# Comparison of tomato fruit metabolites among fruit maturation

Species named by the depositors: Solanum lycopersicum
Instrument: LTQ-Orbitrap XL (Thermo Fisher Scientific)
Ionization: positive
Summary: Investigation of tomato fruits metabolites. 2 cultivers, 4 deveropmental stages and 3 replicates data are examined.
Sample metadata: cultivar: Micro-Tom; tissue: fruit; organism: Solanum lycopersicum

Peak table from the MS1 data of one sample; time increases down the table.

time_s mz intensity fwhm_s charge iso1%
292 318.155 5.2e4 25 - -
292 204.159 3.7e4 23 - -
292 128.071 3.6e4 53 - -
294 180.087 2.1e5 31 1 6
294 194.081 5.7e4 60 - -
294 327.467 3.8e4 53 - -
298 248.149 2.0e5 29 1 10
300 187.181 5.3e4 24 - -
302 235.175 3.5e4 39 - -
304 370.171 6.9e4 26 1 16
304 191.091 4.2e4 18 - -
304 260.186 3.2e4 367 - -
305 452.176 1.6e5 20 1 18
307 262.128 9.2e4 29 1 11
307 199.169 4.6e4 20 - -
307 173.081 4.2e4 31 - -
307 232.980 4.0e4 82 - -
307 218.139 3.6e4 35 - -
309 631.198 2.3e5 16 1 24
309 469.145 5.9e4 14 1 24
313 135.102 9.4e4 16 - -
313 392.288 6.3e4 233 - -
313 160.133 4.2e4 18 - -
313 614.229 3.5e4 18 - -
313 248.186 3.1e4 43 - -
319 421.134 3.5e4 20 - -
321 202.144 5.1e4 16 - -
321 199.170 4.4e4 14 - -
327 199.172 4.5e4 14 - -
327 235.176 3.9e4 35 - -
327 327.443 3.3e4 31 - -
329 332.134 2.0e5 23 1 13
329 360.132 1.1e5 20 1 14
335 204.087 3.1e5 23 1 8
335 186.076 8.7e4 21 - -
335 312.130 8.5e4 21 1 17
335 158.081 7.7e4 23 - -
335 199.173 4.3e4 31 - -
337 195.088 2.9e5 124 - -
339 176.107 3.2e4 16 - -
341 133.086 1.5e5 23 - -
341 295.139 9.6e4 23 1 15
343 115.075 7.6e4 35 - -
343 352.233 3.8e4 186 - -
343 327.447 3.6e4 20 - -
349 384.115 3.8e4 16 - -
352 370.171 1.4e5 21 - -
354 288.180 4.3e4 78 - -
354 235.118 3.1e4 19 - -
358 165.167 7.5e4 15 2 19
358 466.192 7.3e4 21 1 17
358 156.654 6.8e4 11 2 13
358 217.107 4.7e4 23 - -
358 329.327 3.6e4 18 - -
362 199.175 4.2e4 7 - -
362 114.091 3.4e4 18 - -
362 235.187 3.0e4 21 - -
364 199.180 6.5e4 291 - -
368 199.175 4.4e4 6 - -
368 577.634 3.0e4 54 - -
371 289.050 9.0e4 20 1 15
371 305.022 8.9e4 23 - -
372 463.106 5.8e4 15 1 21
372 205.104 5.1e4 20 3 22
372 199.177 4.7e4 10 - -
372 447.134 3.3e4 15 1 41
374 144.081 4.6e4 18 - -
374 130.065 3.3e4 20 - -
375 206.094 9.9e4 17 - -
375 304.014 6.0e4 21 - -
375 321.066 3.9e4 21 - -
375 132.081 3.3e4 20 - -
375 577.503 3.1e4 21 - -
377 159.092 7.2e4 18 - -
377 250.131 6.1e4 18 - -
377 237.087 5.5e4 20 - -
378 146.060 1.8e5 20 1 10
378 205.108 4.0e4 10 - -
378 577.448 3.2e4 19 - -
379 188.066 5.8e4 13 - -
379 205.081 3.8e4 18 - -
379 327.433 3.6e4 10 - -
382 185.165 4.4e4 14 - -
382 577.342 3.0e4 11 - -
384 199.173 4.2e4 8 - -
385 446.250 1.3e5 26 1 25
385 204.159 8.9e4 16 - -
388 235.177 4.7e4 21 - -
388 614.229 4.4e4 11 - -
391 139.112 3.1e4 29 - -
393 207.149 2.8e5 17 1 13
393 199.180 5.8e4 53 - -
393 183.065 4.5e4 14 - -
393 577.409 3.1e4 27 - -
398 148.141 1.6e5 9 - -
398 148.643 3.1e4 13 - -
400 346.132 5.1e4 21 - -
402 326.144 2.0e5 22 1 15
402 218.102 8.4e4 20 - -
404 293.150 2.8e5 19 1 14
406 327.441 3.2e4 10 - -
410 240.171 1.2e5 15 - -
412 247.118 3.0e4 25 - -
416 199.172 3.9e4 23 - -
416 450.233 3.8e4 25 - -
418 506.187 1.3e5 14 1 28
418 277.093 6.5e4 18 - -
419 608.268 5.5e4 539 - -
419 199.170 5.2e4 12 - -
419 631.198 4.6e4 20 1 25
419 327.427 3.7e4 29 - -
421 248.186 1.5e5 18 1 15
425 405.175 1.6e5 30 1 26
425 144.081 1.1e5 6 - -
425 199.175 5.3e4 30 - -
425 387.165 3.9e4 28 - -
425 352.233 3.8e4 52 - -
425 136.062 3.1e4 15 - -
425 746.235 3.0e4 11 - -
427 207.102 1.6e5 21 1 12
427 225.112 1.5e5 26 1 16
427 243.123 1.0e5 39 1 15
427 436.342 6.6e4 58 - -
427 187.126 3.7e4 62 - -
427 459.095 3.4e4 24 - -
432 565.276 3.0e4 11 1 38
434 265.155 9.4e4 19 - -
434 199.180 4.7e4 11 - -
436 318.155 9.0e4 18 - -
436 424.218 4.2e4 9 - -
436 409.170 3.1e4 14 - -
437 327.433 4.5e4 18 - -
439 234.134 4.8e4 21 - -
439 551.384 4.3e4 18 - -
439 144.085 4.1e4 10 - -
439 421.233 3.5e4 16 - -
439 479.275 3.2e4 15 - -
439 577.460 3.1e4 7 - -
440 370.171 7.3e4 16 - -
440 191.091 3.6e4 26 - -
440 405.238 3.2e4 16 - -
441 340.160 8.3e4 20 - -
441 327.439 4.0e4 34 - -
441 193.097 3.9e4 20 - -
441 461.264 3.0e4 16 - -
443 467.275 4.1e4 17 - -
445 199.178 5.7e4 30 - -
448 165.102 3.6e4 33 - -
448 272.186 3.5e4 23 - -
448 577.636 3.1e4 25 - -
451 204.159 3.5e4 16 - -
451 304.139 3.2e4 13 - -
452 405.139 4.5e4 12 - -
452 217.107 3.7e4 16 - -
454 444.207 1.8e5 30 1 19
455 466.192 8.5e4 16 - -
455 199.180 7.0e4 25 - -
455 292.212 6.3e4 12 - -
455 235.186 4.0e4 21 - -
455 236.178 3.8e4 16 - -
455 302.196 3.5e4 139 - -
455 130.159 3.3e4 21 - -
457 284.018 8.7e4 16 - -
457 235.177 6.7e4 17 - -
457 235.184 6.2e4 41 - -
457 235.175 4.7e4 14 - -
459 406.207 1.8e5 15 1 21
459 132.102 1.5e5 17 - -
459 198.097 1.4e5 15 - -
459 180.087 1.3e5 19 - -
459 130.050 1.1e5 14 - -
459 282.021 9.9e4 16 - -
459 163.060 9.9e4 18 - -
459 194.081 7.0e4 17 - -
459 118.086 6.7e4 15 - -
459 166.086 5.7e4 14 - -
459 104.071 5.4e4 19 - -
459 290.160 4.4e4 20 - -
459 204.087 4.0e4 12 - -
459 199.096 3.3e4 17 - -
459 265.023 3.0e4 17 - -
460 179.070 5.3e4 19 - -
460 327.468 3.6e4 5 - -
460 286.015 3.1e4 20 - -
462 139.039 1.1e5 18 - -
462 318.118 8.0e4 16 - -
462 301.092 6.5e4 19 - -
462 180.102 3.1e4 13 - -
462 448.290 3.1e4 98 - -
466 201.008 2.4e5 505 - -
466 346.132 1.7e5 21 1 20
468 401.114 1.3e5 19 - -
470 132.004 5.2e4 170 - -
472 247.118 6.2e4 19 - -
473 182.985 1.7e5 526 - -
473 229.107 3.9e4 53 - -
473 419.155 3.8e4 17 - -
473 260.149 3.5e4 85 - -
475 631.198 3.0e5 15 1 31
475 195.088 2.8e5 34 - -
475 469.145 9.1e4 13 1 17
475 230.175 3.8e4 21 - -
475 331.102 3.5e4 15 - -
477 251.139 5.2e4 17 - -
479 327.445 3.0e4 17 - -
481 517.155 9.6e4 12 1 16
481 396.186 4.7e4 16 - -
483 217.155 1.6e5 12 1 9
483 424.091 7.9e4 25 1 15
485 344.134 1.0e5 16 1 16
487 295.129 3.0e4 16 - -
489 235.175 4.9e4 44 - -
489 235.186 4.8e4 30 - -
489 387.165 4.8e4 17 - -
491 405.175 2.1e5 19 1 19
491 265.128 1.3e5 15 - -
491 392.155 6.1e4 17 - -
491 312.165 5.5e4 15 - -
491 346.150 5.3e4 15 - -
491 327.446 4.6e4 15 - -
491 241.143 3.6e4 64 - -
491 283.154 3.5e4 32 - -
491 257.138 3.4e4 53 - -
491 360.238 3.2e4 93 - -
493 132.102 2.0e5 21 - -
493 163.060 2.0e5 21 - -
493 143.034 1.5e5 21 - -
493 130.050 1.4e5 23 - -
493 284.018 1.1e5 21 1 18
493 282.021 1.1e5 23 - -
493 194.081 9.8e4 23 - -
493 235.144 9.6e4 15 - -
493 197.081 9.0e4 23 - -
493 204.087 6.2e4 19 - -
493 364.233 5.4e4 177 - -
493 159.029 5.0e4 17 - -
493 332.207 4.7e4 199 - -
493 212.092 4.6e4 21 - -
493 139.075 4.3e4 112 - -
493 295.139 3.7e4 12 - -
493 444.235 3.6e4 13 - -
493 1147.757 3.4e4 21 - -
493 273.133 3.3e4 21 - -
493 125.023 3.3e4 21 - -
495 292.212 9.6e4 26 - -
495 118.086 7.5e4 19 - -
495 346.222 5.8e4 178 - -
495 280.995 4.7e4 21 - -
495 161.044 4.4e4 17 - -
495 128.071 3.4e4 24 - -
495 378.026 3.2e4 17 - -
497 145.050 2.7e5 23 1 8
497 166.086 8.5e4 21 - -
497 318.191 7.4e4 172 1 16
497 104.071 7.2e4 21 - -
497 235.184 7.2e4 15 - -
497 199.173 5.2e4 13 - -
497 102.055 4.7e4 23 - -
497 362.145 4.5e4 15 - -
497 126.055 4.1e4 27 - -
497 239.164 3.9e4 54 - -
497 279.988 3.9e4 21 - -
497 273.170 3.4e4 58 - -
497 376.045 3.1e4 28 - -
497 181.050 3.0e4 13 - -
499 198.097 2.1e5 21 - -
499 314.280 9.5e4 13 - -
499 124.015 5.6e4 178 - -
499 306.191 5.5e4 189 - -
499 265.023 3.4e4 21 - -
501 231.123 3.9e4 86 - -
501 199.096 3.2e4 9 - -
502 177.167 6.1e4 13 - -
504 466.192 3.5e4 15 - -
504 230.102 3.2e4 21 - -
506 353.327 3.2e4 15 - -
508 254.186 3.8e4 11 - -
508 378.212 3.4e4 51 - -
508 540.612 3.1e4 40 3 55
510 103.095 9.6e4 953 - -
510 257.649 6.8e4 11 - -
510 199.180 6.3e4 34 - -
510 147.031 6.1e4 248 - -
510 203.223 5.7e4 13 - -
510 366.212 4.8e4 15 - -
510 327.441 4.2e4 20 - -
510 159.133 4.1e4 17 - -
511 176.160 2.5e5 17 2 26
511 386.202 1.2e5 16 - -
511 167.646 1.2e5 17 2 22
511 327.434 3.5e4 19 - -
513 351.312 1.6e5 17 1 19
513 503.146 8.8e4 17 1 16
515 245.138 6.4e4 71 - -
515 312.165 4.8e4 15 - -
515 370.171 3.9e4 11 - -
517 235.177 5.0e4 17 - -
519 424.218 1.0e5 17 1 21
519 325.113 6.5e4 23 - -
519 285.097 4.4e4 13 - -
519 158.961 4.2e4 256 - -
521 199.180 6.3e4 15 - -
521 466.155 4.6e4 19 - -
521 186.956 4.1e4 50 - -
527 405.175 3.1e5 15 1 17
527 225.112 2.2e5 15 1 13
527 422.202 1.8e5 15 1 18
527 362.145 1.6e5 15 1 16
527 387.165 1.6e5 15 1 22
527 207.102 1.5e5 15 1 12
527 406.171 1.4e5 17 1 22
527 271.118 6.0e4 12 - -
530 792.292 3.4e4 12 1 40
532 342.176 2.9e5 12 1 15
532 325.149 1.5e5 14 1 12
532 422.166 7.2e4 17 - -
534 147.102 8.5e4 13 - -
534 163.097 7.8e4 13 - -
534 309.154 5.7e4 13 - -
534 129.091 4.0e4 13 - -
536 326.181 2.2e5 13 1 14
536 314.280 6.1e4 13 - -
536 199.172 3.9e4 11 - -
536 516.229 3.6e4 18 - -
538 341.123 3.2e4 13 - -
538 247.118 3.1e4 20 - -
540 499.202 6.7e4 17 - -
540 274.201 6.6e4 23 1 22
540 163.075 5.6e4 16 - -
540 499.126 5.2e4 13 - -
540 490.265 4.6e4 15 - -
540 498.118 4.1e4 13 - -
540 151.035 3.8e4 172 - -
540 467.189 3.2e4 13 - -
542 199.180 6.1e4 18 - -
542 360.165 5.8e4 13 - -
544 642.224 5.2e4 14 - -
545 446.111 5.6e4 16 - -
545 199.169 4.2e4 16 - -
547 370.171 3.1e5 16 1 13
547 353.144 7.6e4 16 - -
547 199.165 3.9e4 9 - -
550 344.141 9.7e4 13 1 18
550 177.112 3.3e4 12 - -
551 210.160 3.2e5 13 1 12
551 372.165 1.4e5 15 1 19
551 282.021 7.9e4 14 - -
551 344.146 6.1e4 11 - -
551 182.081 5.7e4 16 - -
551 166.086 4.6e4 10 - -
551 159.102 3.7e4 19 - -
553 165.055 3.3e5 16 1 8
553 198.097 9.9e4 12 - -
553 380.019 8.8e4 18 - -
553 427.032 4.4e4 19 - -
553 411.060 4.2e4 18 - -
553 327.107 4.0e4 16 - -
553 288.144 3.0e4 21 - -
554 147.044 2.0e5 14 1 12
554 309.097 1.2e5 14 1 16
554 349.089 9.5e4 16 - -
554 619.250 6.4e4 11 1 33
554 670.234 6.2e4 13 1 36
554 397.071 5.6e4 16 - -
554 370.150 4.9e4 14 - -
554 935.381 3.5e4 13 - -
556 371.072 5.7e4 14 - -
557 344.124 5.5e4 18 - -
557 381.026 5.2e4 19 - -
557 183.031 5.0e4 18 - -
557 506.187 3.5e4 16 - -
558 806.272 8.4e4 10 1 43
558 360.129 5.9e4 18 - -
561 493.155 1.5e5 15 1 22
561 531.171 8.5e4 10 1 20
561 942.309 4.1e4 10 1 52
561 327.449 3.7e4 21 - -
563 325.113 2.6e5 14 1 13
563 450.161 7.3e4 15 - -
563 485.126 4.0e4 11 - -
563 516.056 3.3e4 14 - -
563 139.039 3.1e4 11 - -
565 195.088 2.6e5 41 - -
565 284.018 9.5e4 23 - -
565 301.092 5.0e4 14 - -
565 199.173 4.4e4 14 - -
565 235.175 4.3e4 13 - -
565 125.060 3.0e4 19 - -
566 130.050 1.4e5 23 - -
566 132.102 1.1e5 23 - -
566 282.021 9.2e4 25 - -
566 166.086 7.6e4 22 - -
566 104.071 5.6e4 23 - -
566 235.176 4.5e4 43 - -
566 374.144 4.3e4 15 - -
566 118.086 4.2e4 25 - -
566 304.139 3.4e4 18 - -
568 198.097 1.8e5 22 - -
568 448.194 1.1e5 14 1 18
568 204.087 6.3e4 20 - -
